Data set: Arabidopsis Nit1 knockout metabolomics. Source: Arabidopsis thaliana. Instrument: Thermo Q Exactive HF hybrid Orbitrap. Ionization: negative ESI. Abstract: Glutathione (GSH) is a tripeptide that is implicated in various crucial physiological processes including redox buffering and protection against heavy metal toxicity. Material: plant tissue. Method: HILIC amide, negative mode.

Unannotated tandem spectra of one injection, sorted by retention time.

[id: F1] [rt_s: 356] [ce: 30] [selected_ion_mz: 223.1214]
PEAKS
121.028 / 2%
147.044 / 7%
149.023 / 65%
152.011 / 4%
163.039 / 3%
164.047 / 100%
179.071 / 11%
193.014 / 9%
208.037 / 51%

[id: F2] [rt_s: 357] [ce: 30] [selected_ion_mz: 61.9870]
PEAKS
61.987 / 100%

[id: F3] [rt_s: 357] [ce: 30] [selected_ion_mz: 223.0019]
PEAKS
121.029 / 3%
135.044 / 2%
147.044 / 9%
149.023 / 73%
152.011 / 4%
163.039 / 4%
164.047 / 100%
179.071 / 12%
193.014 / 11%
208.037 / 49%

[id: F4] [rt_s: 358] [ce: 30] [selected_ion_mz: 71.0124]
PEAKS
50.838 / 2%
51.634 / 1%
53.002 / 2%
54.903 / 2%
56.461 / 2%
60.512 / 1%
71.013 / 100%

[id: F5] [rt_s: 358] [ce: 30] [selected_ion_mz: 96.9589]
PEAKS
79.956 / 6%
96.959 / 100%

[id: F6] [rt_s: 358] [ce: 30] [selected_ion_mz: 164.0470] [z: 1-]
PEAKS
121.028 / 24%
135.044 / 2%
149.023 / 100%
164.047 / 6%

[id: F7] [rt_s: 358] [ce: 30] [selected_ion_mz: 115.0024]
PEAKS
71.013 / 100%
91.733 / 3%

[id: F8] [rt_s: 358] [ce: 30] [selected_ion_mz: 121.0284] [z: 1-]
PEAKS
65.002 / 39%
79.970 / 5%
93.033 / 53%
108.901 / 6%
121.029 / 100%

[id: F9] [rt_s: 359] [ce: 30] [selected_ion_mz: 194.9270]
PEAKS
96.959 / 100%

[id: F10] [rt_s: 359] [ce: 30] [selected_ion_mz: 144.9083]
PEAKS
80.964 / 100%
144.908 / 4%

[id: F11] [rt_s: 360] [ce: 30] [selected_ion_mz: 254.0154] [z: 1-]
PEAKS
61.987 / 100%

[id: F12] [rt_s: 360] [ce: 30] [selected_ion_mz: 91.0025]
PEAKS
65.078 / 100%
71.873 / 99%

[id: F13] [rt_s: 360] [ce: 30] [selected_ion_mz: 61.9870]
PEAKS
61.987 / 100%

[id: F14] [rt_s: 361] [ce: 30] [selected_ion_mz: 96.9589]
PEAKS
79.956 / 5%
96.959 / 100%

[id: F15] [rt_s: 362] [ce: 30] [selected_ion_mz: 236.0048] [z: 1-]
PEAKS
61.987 / 100%
142.998 / 10%

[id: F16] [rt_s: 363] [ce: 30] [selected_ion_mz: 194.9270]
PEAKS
96.959 / 100%
194.927 / 2%

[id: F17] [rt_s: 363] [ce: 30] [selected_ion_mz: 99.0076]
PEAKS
71.013 / 100%
99.007 / 10%

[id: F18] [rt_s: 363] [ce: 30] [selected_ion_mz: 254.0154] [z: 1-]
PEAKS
61.987 / 100%

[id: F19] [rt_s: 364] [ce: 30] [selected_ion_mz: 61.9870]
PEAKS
61.987 / 100%

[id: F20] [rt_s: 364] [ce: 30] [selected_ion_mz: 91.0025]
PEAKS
51.080 / 100%
59.945 / 96%
61.293 / 95%
70.346 / 92%

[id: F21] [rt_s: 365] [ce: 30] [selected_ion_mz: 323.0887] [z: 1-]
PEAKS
99.008 / 3%
114.019 / 100%
124.002 / 2%
174.040 / 73%
263.068 / 25%
323.089 / 88%

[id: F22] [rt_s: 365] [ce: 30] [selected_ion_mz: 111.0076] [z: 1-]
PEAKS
55.018 / 19%
83.013 / 100%
86.903 / 3%
111.008 / 17%

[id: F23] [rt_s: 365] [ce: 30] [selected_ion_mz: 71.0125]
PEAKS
53.002 / 10%
56.696 / 2%
68.997 / 3%
71.013 / 100%

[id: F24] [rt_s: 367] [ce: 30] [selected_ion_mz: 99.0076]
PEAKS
53.002 / 3%
71.013 / 100%
99.008 / 12%

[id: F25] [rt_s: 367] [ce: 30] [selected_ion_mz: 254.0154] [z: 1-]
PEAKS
61.987 / 100%

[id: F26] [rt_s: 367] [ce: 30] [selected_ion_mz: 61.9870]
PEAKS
61.987 / 100%

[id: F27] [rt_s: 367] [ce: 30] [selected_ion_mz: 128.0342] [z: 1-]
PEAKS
82.029 / 1%
128.034 / 100%

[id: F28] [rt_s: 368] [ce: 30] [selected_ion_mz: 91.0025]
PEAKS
55.070 / 100%

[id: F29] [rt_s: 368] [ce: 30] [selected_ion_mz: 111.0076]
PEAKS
55.018 / 21%
81.970 / 3%
83.013 / 100%
90.923 / 3%
111.007 / 23%

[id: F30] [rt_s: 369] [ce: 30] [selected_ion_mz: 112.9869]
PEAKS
66.028 / 57%
67.083 / 57%
68.994 / 100%
72.992 / 65%
85.028 / 93%

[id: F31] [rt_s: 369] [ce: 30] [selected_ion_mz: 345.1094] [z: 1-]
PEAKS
124.076 / 5%
132.044 / 17%
133.052 / 16%
134.060 / 2%
148.040 / 1%
158.097 / 1%
165.042 / 5%
176.034 / 1%
177.043 / 5%
178.051 / 1%
209.033 / 2%
214.123 / 2%
214.756 / 2%
214.780 / 1%
215.118 / 3%
229.099 / 1%
229.144 / 1%
241.098 / 2%
257.130 / 27%
283.109 / 7%
301.120 / 18%
327.098 / 1%
345.110 / 100%

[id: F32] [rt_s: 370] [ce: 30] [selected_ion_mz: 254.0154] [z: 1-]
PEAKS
61.987 / 100%

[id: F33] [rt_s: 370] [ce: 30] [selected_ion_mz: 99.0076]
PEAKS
53.002 / 3%
71.013 / 100%
99.008 / 14%

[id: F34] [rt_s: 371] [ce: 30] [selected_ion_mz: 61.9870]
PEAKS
61.987 / 100%

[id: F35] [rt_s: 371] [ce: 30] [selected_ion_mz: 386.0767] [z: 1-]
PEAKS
194.049 / 100%

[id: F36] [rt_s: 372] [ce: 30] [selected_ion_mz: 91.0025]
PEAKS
56.130 / 96%
57.222 / 100%
60.261 / 91%
83.418 / 95%
85.527 / 91%

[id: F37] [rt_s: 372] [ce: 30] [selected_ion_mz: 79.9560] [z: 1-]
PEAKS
61.893 / 1%
79.956 / 100%

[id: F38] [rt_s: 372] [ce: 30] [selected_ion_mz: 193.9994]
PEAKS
79.956 / 100%
80.964 / 7%
106.980 / 18%

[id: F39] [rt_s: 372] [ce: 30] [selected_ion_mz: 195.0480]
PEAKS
79.956 / 7%
80.956 / 1%
106.980 / 1%
195.052 / 100%

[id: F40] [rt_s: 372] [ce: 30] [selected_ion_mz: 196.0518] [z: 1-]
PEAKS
79.956 / 9%
81.952 / 100%
81.960 / 14%
82.960 / 7%
108.976 / 18%

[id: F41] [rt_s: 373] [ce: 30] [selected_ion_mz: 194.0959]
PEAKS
79.956 / 100%
106.980 / 16%

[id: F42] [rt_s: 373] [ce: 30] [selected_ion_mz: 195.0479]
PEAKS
79.956 / 10%
80.956 / 1%
80.964 / 1%
106.980 / 1%
195.052 / 100%

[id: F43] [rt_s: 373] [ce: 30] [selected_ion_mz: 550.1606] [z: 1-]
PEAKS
194.049 / 100%

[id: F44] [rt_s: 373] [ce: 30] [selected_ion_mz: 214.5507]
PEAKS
82.864 / 100%
192.295 / 84%
194.030 / 86%

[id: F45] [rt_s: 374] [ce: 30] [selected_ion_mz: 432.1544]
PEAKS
79.956 / 3%
194.049 / 100%

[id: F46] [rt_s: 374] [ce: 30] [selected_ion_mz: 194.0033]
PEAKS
79.956 / 100%
80.964 / 6%
106.980 / 16%
194.007 / 7%

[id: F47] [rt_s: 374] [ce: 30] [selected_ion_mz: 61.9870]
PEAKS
61.987 / 100%

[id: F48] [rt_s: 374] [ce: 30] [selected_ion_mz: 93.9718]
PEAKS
58.521 / 49%
93.972 / 100%

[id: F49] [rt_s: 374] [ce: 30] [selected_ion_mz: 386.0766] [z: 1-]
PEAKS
194.049 / 100%

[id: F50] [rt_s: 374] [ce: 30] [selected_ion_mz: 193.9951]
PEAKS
79.956 / 100%
80.964 / 7%
106.980 / 15%

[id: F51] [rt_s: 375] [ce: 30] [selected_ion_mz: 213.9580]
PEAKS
70.060 / 52%
74.026 / 59%
83.024 / 53%
133.833 / 60%
146.097 / 66%
148.113 / 100%
